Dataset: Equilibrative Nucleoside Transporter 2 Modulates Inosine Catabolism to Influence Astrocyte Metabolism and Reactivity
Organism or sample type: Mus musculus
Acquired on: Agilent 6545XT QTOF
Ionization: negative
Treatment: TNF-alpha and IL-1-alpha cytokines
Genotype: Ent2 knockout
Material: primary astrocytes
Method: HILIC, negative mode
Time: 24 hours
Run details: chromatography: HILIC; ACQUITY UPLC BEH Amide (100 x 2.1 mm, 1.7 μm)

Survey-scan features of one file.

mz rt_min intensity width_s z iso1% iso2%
120.0 11.82 5.6e2 3 - - -
617.4 11.83 4.3e2 12 - - -
463.4 11.84 3.9e2 6 - - -
426.6 11.86 3.9e2 4 - - -
456.2 11.91 4.4e2 33 - - -
120.0 11.92 6.0e2 11 - - -
146.0 11.93 1.2e4 260 - - -
544.1 11.94 4.1e2 6 - - -
463.1 11.96 5.9e2 5 - - -
483.1 12.01 3.9e2 14 - - -
477.4 12.05 4.7e2 41 - - -
272.1 12.06 3.9e2 16 - - -
147.0 12.06 1.0e3 105 - - -
463.0 12.06 7.5e2 7 - - -
120.0 12.07 5.2e2 15 - - -
467.3 12.14 4.3e2 6 - - -
80.9 12.14 3.9e2 26 - - -
463.0 12.15 5.7e2 8 - - -
85.0 12.20 5.2e2 50 - - -
100.9 12.25 5.8e3 56 - - -
98.9 12.26 2.0e4 54 - - -
463.0 12.28 4.5e2 11 - - -
83.0 12.29 1.3e3 48 - - -
467.1 12.31 4.0e2 4 - - -
467.0 12.35 3.9e2 7 - - -
463.1 12.38 4.8e2 11 - - -
120.0 12.42 4.0e2 11 - - -
66.0 12.54 1.4e3 79 - - -
73.0 12.58 3.8e2 12 - - -
477.4 12.65 3.9e2 7 - - -
234.0 12.73 1.7e3 94 - - -
190.0 12.86 5.2e3 128 - - -
78.9 13.05 4.2e2 28 - - -
73.0 13.38 5.4e2 132 - - -
147.0 13.42 6.3e2 5 - - -
99.0 13.85 4.5e2 122 - - -
157.0 14.63 4.0e2 54 - - -
99.0 15.00 4.0e2 20 - - -
157.0 15.18 3.9e2 26 - - -
99.0 15.71 4.4e2 39 - - -
